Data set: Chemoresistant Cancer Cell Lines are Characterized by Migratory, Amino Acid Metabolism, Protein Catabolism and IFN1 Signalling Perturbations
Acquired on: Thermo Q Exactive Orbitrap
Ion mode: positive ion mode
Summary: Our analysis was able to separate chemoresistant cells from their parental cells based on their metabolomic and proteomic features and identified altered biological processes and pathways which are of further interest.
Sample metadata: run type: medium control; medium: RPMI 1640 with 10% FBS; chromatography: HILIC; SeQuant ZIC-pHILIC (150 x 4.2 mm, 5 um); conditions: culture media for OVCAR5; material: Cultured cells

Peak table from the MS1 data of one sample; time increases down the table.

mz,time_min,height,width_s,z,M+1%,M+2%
702.4958,27.66,3.1e6,25,-,-,-
122.0965,27.66,1.0e6,15,-,-,-
212.1056,27.66,9.3e5,17,-,-,-
353.2068,27.66,6.4e5,17,-,-,-
277.2295,27.69,9.7e5,24,-,-,-
331.7556,27.69,8.3e5,19,-,-,-
340.1891,27.69,7.4e5,9,-,-,-
566.4290,27.69,6.0e5,5,-,-,-
340.3158,27.72,9.2e5,9,-,-,-
464.3344,27.72,8.9e5,9,-,-,-
85.0639,27.72,8.1e5,45,-,-,-
351.2501,27.73,2.8e6,24,2,53,-
343.3050,27.73,8.1e5,15,-,-,-
273.2365,27.75,7.9e5,10,-,-,-
340.0939,27.76,5.9e5,13,-,-,-
138.0914,27.76,5.6e5,6,-,-,-
340.2166,27.78,2.0e6,46,-,-,-
356.2796,27.78,5.8e5,34,-,-,-
348.2564,27.78,5.5e5,11,-,-,-
155.1179,27.79,5.4e5,5,-,-,-
218.1538,27.81,4.7e5,15,-,-,-
149.0233,27.83,7.2e5,17,-,-,-
128.0708,27.83,4.7e5,9,-,-,-
373.2332,27.84,2.3e6,34,-,-,-
150.1124,27.86,8.0e5,21,-,-,-
214.1000,27.86,5.4e5,5,-,-,-
257.1504,27.87,7.7e5,31,-,-,-
146.9682,27.92,7.3e5,5,-,-,-
374.2365,27.96,6.4e5,26,-,-,-
158.0966,27.96,5.7e5,16,-,-,-
178.0859,27.96,5.2e5,22,-,-,-
144.9577,27.98,8.7e5,4,-,-,-
506.7079,27.99,7.1e5,40,-,-,-
123.0552,27.99,6.0e5,21,-,-,-
387.2482,27.99,4.6e5,18,-,-,-
95.0604,28.01,8.3e5,35,-,-,-
168.1228,28.02,5.0e5,18,-,-,-
144.9619,28.05,2.1e6,7,-,-,-
171.1489,28.05,5.7e5,29,-,-,-
394.8989,28.05,5.6e5,23,-,-,-
502.7112,28.07,1.9e6,39,-,-,-
146.9604,28.07,1.0e6,8,-,-,-
145.8677,28.07,7.3e5,8,-,-,-
144.1037,28.07,6.4e5,13,-,-,-
224.1281,28.07,5.9e5,26,-,-,-
118.0863,28.08,2.3e6,39,-,-,-
151.8615,28.08,6.5e5,15,-,-,-
171.1130,28.10,2.1e6,34,-,-,-
391.2840,28.10,7.8e5,18,-,-,-
414.7808,28.13,1.2e6,38,-,-,-
151.0967,28.13,5.8e5,12,-,-,-
146.9961,28.15,1.5e6,14,-,-,-
416.7792,28.15,7.8e5,30,-,-,-
136.0618,28.15,6.5e5,16,-,-,-
242.7922,28.16,5.6e5,6,-,-,-
145.0069,28.19,1.7e6,9,-,-,-
145.0010,28.21,3.4e6,6,-,-,-
147.0003,28.21,1.5e6,11,-,-,-
212.0846,28.22,7.2e5,13,-,-,-
112.0870,28.27,2.6e6,48,-,-,-
303.9678,28.27,1.0e6,37,-,-,-
372.7512,28.30,9.3e5,13,-,-,-
724.5669,28.30,6.9e5,10,-,-,-
383.2182,28.30,6.9e5,8,-,-,-
175.1191,28.31,7.5e5,43,-,-,-
420.7460,28.33,7.3e5,9,-,-,-
344.7741,28.33,5.4e5,6,-,-,-
305.9661,28.34,1.2e6,30,-,-,-
702.4958,28.34,6.5e5,5,-,-,-
412.7827,28.34,5.8e5,10,-,-,-
217.0333,28.36,1.3e6,41,-,-,-
229.1811,28.36,6.0e5,8,-,-,-
215.0354,28.37,3.0e6,35,-,-,-
106.0863,28.39,8.0e5,45,-,-,-
240.7941,28.39,5.8e5,12,-,-,-
104.0704,28.39,5.0e5,5,-,-,-
498.4018,28.40,1.5e6,22,-,-,-
326.8285,28.40,5.2e5,26,-,-,-
212.1055,28.45,8.2e5,21,-,-,-
162.9843,28.45,6.5e5,31,-,-,-
195.1228,28.45,5.9e5,16,-,-,-
146.9639,28.50,1.8e6,8,-,-,-
144.9533,28.51,9.2e5,6,-,-,-
144.9581,28.54,2.8e6,14,-,-,-
92.0584,28.54,6.3e5,32,-,-,-
153.8592,28.56,1.0e6,36,-,-,-
326.8634,28.57,8.8e5,15,-,-,-
404.7776,28.60,8.7e5,7,-,-,-
356.2792,28.60,5.8e5,4,-,-,-
289.0970,28.62,2.8e6,62,-,-,-
144.1037,28.62,2.3e6,9,-,-,-
145.8683,28.62,2.3e6,8,-,-,-
291.0953,28.62,1.3e6,37,-,-,-
187.9991,28.62,8.4e5,5,-,-,-
420.7458,28.62,8.0e5,13,-,-,-
146.9319,28.65,2.1e6,71,-,-,-
421.0547,28.65,1.6e6,8,-,-,-
120.9823,28.65,8.2e5,26,-,-,-
697.5420,28.66,9.1e5,6,-,-,-
391.2841,28.66,7.2e5,18,-,-,-
